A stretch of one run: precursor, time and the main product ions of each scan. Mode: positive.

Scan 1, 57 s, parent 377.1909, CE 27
377.1909|100; 200.0392|2

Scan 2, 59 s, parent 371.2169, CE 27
353.3219|100; 179.1053|9; 171.1002|6; 153.0898|8; 147.0800|35; 130.0489|10; 129.0647|6; 129.0536|5; 127.0743|8; 111.0797|8; 109.1004|5; 109.0639|4; 95.0849|7; 81.0692|9

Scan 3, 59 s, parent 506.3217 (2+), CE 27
207.1004|2; 184.0722|3; 177.1110|8; 173.5026|6; 172.1404|3; 171.1369|100; 155.0693|4; 133.0853|19; 131.0694|3; 111.0434|3; 99.0434|4; 89.0593|16; 87.0437|6

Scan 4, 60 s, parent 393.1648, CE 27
376.2569|100

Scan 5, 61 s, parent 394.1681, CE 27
377.2601|100

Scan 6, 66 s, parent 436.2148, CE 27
436.2132|100; 408.6867|3; 376.2552|10; 366.4212|3; 328.2509|2; 200.0388|4; 93.0709|2

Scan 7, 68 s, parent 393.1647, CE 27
376.2570|100

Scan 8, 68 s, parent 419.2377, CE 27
419.3036|1; 419.2373|100; 419.2025|4

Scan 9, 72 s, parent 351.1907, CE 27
334.1957|56; 333.2015|41; 333.1716|74; 259.2036|57; 208.1035|59; 169.0572|100; 152.0305|83; 151.0468|65; 147.1153|59; 147.0794|94; 135.1157|48; 119.0848|53; 107.0847|45; 95.0850|63

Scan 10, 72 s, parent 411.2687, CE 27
411.2689|100; 351.1817|1; 299.1448|1; 206.0549|1; 187.9142|1; 163.0744|1; 159.0614|1; 153.0900|1; 102.1271|1; 77.8749|1

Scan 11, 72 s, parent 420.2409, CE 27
420.2409|100; 407.8387|1; 360.1672|1; 351.0871|1; 267.0494|1; 243.2286|1; 236.0327|1; 207.1003|2; 197.0796|1; 180.1669|1; 180.1561|1; 151.1091|1; 89.0592|1

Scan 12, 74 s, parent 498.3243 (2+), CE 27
763.4295|2; 283.1732|9; 200.1713|4; 199.1679|100; 177.1112|6; 155.0693|4; 133.0851|19; 111.0436|3; 99.0436|3; 89.0593|17; 87.0437|3

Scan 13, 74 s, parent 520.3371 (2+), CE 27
335.2557|100; 206.0540|3; 199.1680|31; 184.0722|6; 133.0852|6; 95.0850|3; 89.0593|4; 81.0696|2

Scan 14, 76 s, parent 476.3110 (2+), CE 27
719.4014|3; 335.2553|3; 304.2614|16; 200.1713|4; 199.1680|100; 177.1110|5; 155.0693|4; 133.0852|17; 111.0435|3; 99.0435|4; 89.1069|4; 89.0593|15; 87.0436|5

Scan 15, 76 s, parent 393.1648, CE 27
376.2569|100; 357.1985|3

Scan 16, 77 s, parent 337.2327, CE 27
337.2807|1; 337.2704|1; 337.2326|100; 337.1845|1

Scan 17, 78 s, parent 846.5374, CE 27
199.1680|100; 184.0722|7; 155.0693|3; 133.0852|7; 111.0435|2; 99.0436|4; 89.0593|7; 87.0436|2

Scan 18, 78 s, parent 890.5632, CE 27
199.1680|100; 177.1112|2; 155.0695|3; 133.0852|8; 99.0435|3; 89.0593|9; 87.0437|3

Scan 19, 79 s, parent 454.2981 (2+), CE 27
239.1472|6; 200.1717|3; 199.1680|100; 184.0723|9; 177.1110|5; 173.4982|2; 155.1421|2; 155.0693|4; 133.0852|18; 131.0696|2; 111.0435|3; 99.0436|4; 89.0593|14; 87.0437|4

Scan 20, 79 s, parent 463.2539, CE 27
463.2541|87; 430.0861|17; 360.2195|4; 360.0265|100; 359.0260|30; 343.9959|4; 342.0152|16; 341.0153|5; 226.0416|4; 225.0412|3; 167.0544|12; 149.0440|10; 91.0569|14; 89.0592|4

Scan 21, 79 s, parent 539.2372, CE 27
539.2355|100; 521.3386|5; 503.3279|1; 406.4820|1; 186.0769|1; 185.0757|11; 184.0722|41; 105.1097|2; 104.1065|6

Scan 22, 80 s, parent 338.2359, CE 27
338.2360|100; 320.2561|3; 240.1939|1; 222.1839|1; 171.1366|1; 148.8486|1; 148.8380|1; 121.1004|1; 95.0849|1

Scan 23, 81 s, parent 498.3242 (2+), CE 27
283.1732|15; 239.1472|3; 200.1709|4; 199.1680|100; 195.1216|4; 195.0018|3; 177.1111|7; 173.5007|3; 155.0693|3; 133.0852|21; 111.0434|3; 99.0435|4; 89.0593|17; 87.0437|4

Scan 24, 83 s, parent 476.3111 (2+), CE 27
719.4007|3; 335.2557|3; 304.2614|32; 200.1713|3; 199.1680|100; 177.1111|6; 173.5020|6; 155.0694|4; 133.0852|16; 131.0697|2; 111.0436|3; 99.0436|4; 89.0593|16; 87.0437|3

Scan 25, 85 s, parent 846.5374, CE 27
243.1940|2; 199.1680|100; 184.0722|16; 155.0694|3; 133.0852|8; 111.0433|2; 99.0436|3; 89.0593|7; 87.0437|3

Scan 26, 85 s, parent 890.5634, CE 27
199.1680|100; 184.0720|4; 177.1109|3; 155.0688|2; 133.0851|9; 111.0433|2; 89.0593|8; 87.0436|3

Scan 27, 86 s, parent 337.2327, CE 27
337.2808|1; 337.2327|100; 337.1844|1

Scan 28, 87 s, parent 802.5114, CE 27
199.1679|100; 155.0695|3; 133.0852|6; 111.0436|2; 89.0592|7; 87.0437|2

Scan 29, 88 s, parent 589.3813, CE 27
89.1069|100

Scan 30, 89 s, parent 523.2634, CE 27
523.3559|1; 523.2632|100

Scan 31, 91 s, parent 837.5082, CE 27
523.2631|100

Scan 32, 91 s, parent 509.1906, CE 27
509.1897|100; 390.8073|17; 373.1727|30; 364.7430|19; 324.2599|58; 161.8472|19; 153.1637|17; 104.0117|16

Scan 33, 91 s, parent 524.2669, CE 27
524.2665|100; 376.1796|1; 335.2552|3; 148.8622|1; 148.8534|1; 148.8431|1; 148.8337|1

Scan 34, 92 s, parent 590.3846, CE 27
407.0577|2; 90.1102|13; 89.1069|100

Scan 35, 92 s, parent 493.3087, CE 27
185.0757|25; 184.0721|100

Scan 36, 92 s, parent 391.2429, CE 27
391.2429|100; 329.3219|2; 317.2071|1; 285.2962|3; 149.0226|2; 83.0506|1

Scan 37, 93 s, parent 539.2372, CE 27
539.2365|100; 521.3392|1; 493.2161|1; 471.2759|2; 185.0756|8; 184.0721|34; 104.1065|2; 86.0959|1

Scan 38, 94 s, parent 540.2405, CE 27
540.2402|100; 522.3461|1; 494.2213|1; 472.2800|1; 453.1958|3; 435.1866|1; 408.7841|1; 304.1191|1; 186.0764|4; 185.0755|6; 184.0722|20; 104.1061|3; 89.0588|1; 86.0955|1

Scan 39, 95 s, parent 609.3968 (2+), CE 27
336.2590|4; 331.1732|3; 287.1469|5; 243.1209|4; 228.2028|4; 227.1990|100; 183.1729|3; 177.1109|7; 173.4966|3; 133.0851|20; 111.0431|3; 95.0848|3; 89.0593|20; 87.0434|3

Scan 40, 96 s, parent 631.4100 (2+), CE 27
331.1731|4; 287.1470|5; 243.1211|3; 228.2026|5; 227.1990|100; 200.1711|9; 199.1680|15; 199.0952|3; 177.1112|7; 173.4971|4; 133.0851|24; 111.0434|3; 89.0592|23; 87.0434|3

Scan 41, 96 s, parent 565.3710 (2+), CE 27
506.2329|6; 287.1468|5; 243.1209|6; 228.2026|5; 227.1990|100; 199.0950|3; 177.1110|7; 173.5018|5; 146.9806|4; 133.0851|21; 111.0434|5; 95.0849|4; 89.0592|21; 87.0436|5

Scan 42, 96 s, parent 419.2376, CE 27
419.2374|100; 359.2166|1; 271.1501|1; 143.0303|1; 118.0853|1

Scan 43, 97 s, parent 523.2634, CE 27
523.2631|60; 351.2698|2; 338.2748|100; 337.2715|18; 95.0851|3; 81.0695|3

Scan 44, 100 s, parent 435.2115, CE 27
435.2112|100; 272.8990|7; 271.1502|11; 251.0185|7; 185.1515|8; 184.0273|7; 119.0847|9; 90.0661|7; 80.9004|6

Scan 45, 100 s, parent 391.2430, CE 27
391.2426|100; 382.2781|1; 364.8603|1; 329.3220|3; 317.2076|1; 285.2965|2; 284.2927|1; 149.0224|4; 137.8784|1; 129.1013|1; 101.1053|1

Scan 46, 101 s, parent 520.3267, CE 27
502.3169|2; 186.0765|29; 185.0755|41; 184.0724|100; 86.0960|3

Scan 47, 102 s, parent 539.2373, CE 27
539.2348|66; 521.3392|7; 493.2190|2; 480.2202|2; 473.1948|3; 408.0475|2; 185.0757|24; 184.0722|100; 146.9807|3; 105.1096|7; 104.1065|28; 86.0961|2

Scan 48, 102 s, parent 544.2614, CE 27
457.2299|5; 359.2542|3; 337.2715|33; 228.2024|3; 227.1991|10; 207.9968|100; 186.0765|5; 185.0757|10; 184.0722|23; 133.0852|2; 120.9655|16; 110.0208|4; 95.0852|2; 89.0593|3

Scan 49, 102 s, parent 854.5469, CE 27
540.3026|78; 481.2295|100; 357.2377|12; 335.2558|15; 146.9809|45; 86.0960|8

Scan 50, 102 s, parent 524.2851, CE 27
352.2724|3; 339.2777|100; 338.2749|30; 337.2715|43; 123.1162|2; 109.1007|3; 95.0851|5; 88.0389|2; 81.0695|4

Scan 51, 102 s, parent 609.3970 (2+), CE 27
541.3057|24; 518.2810|7; 482.2322|14; 337.2726|6; 336.2591|7; 243.1213|6; 228.2024|7; 227.1990|100; 177.1109|7; 173.5002|7; 148.8448|5; 146.9808|7; 133.0852|24; 89.0593|20

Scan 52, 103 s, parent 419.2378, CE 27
419.2376|100; 359.2166|1; 271.1500|1; 185.0774|1

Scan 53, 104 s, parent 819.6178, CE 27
518.3212|11; 500.3104|3; 184.0722|100

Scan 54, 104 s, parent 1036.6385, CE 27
519.3247|7; 518.3210|7; 185.0758|10; 184.0722|100; 86.0962|3

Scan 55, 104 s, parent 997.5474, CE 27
337.2717|5; 335.2557|100; 184.0723|2

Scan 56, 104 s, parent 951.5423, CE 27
335.2558|100

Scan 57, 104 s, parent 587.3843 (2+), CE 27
331.1738|3; 287.1472|4; 251.0414|7; 228.2024|5; 227.1991|100; 199.1678|3; 195.1217|4; 177.1110|7; 173.5022|10; 155.0693|4; 133.0852|19; 89.1070|8; 89.0593|16; 87.0435|5

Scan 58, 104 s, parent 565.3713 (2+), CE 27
506.2327|20; 382.2407|3; 287.1471|5; 243.1209|5; 228.2025|5; 227.1991|100; 199.0952|3; 177.1110|5; 148.8510|3; 146.9810|7; 133.0852|21; 104.1063|4; 95.0850|3; 89.0593|20

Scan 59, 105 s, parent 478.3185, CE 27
478.3190|100; 337.2623|13; 336.2594|3; 335.2560|4; 306.2772|27; 200.1998|1; 95.0852|1; 81.0695|1

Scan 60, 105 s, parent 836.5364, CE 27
540.3026|77; 520.2368|3; 481.2295|100; 357.2375|11; 335.2555|16; 146.9809|46; 86.0960|8

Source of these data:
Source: Helicoverpa armigera
MS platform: Thermo Fusion Tribrid Orbitrap
Treatment: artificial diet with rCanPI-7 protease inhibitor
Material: whole larvae
Time: mid response (12-24 h)
Method: positive mode
Medium: artificial diet
Sample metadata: sample source: Mid
Dataset: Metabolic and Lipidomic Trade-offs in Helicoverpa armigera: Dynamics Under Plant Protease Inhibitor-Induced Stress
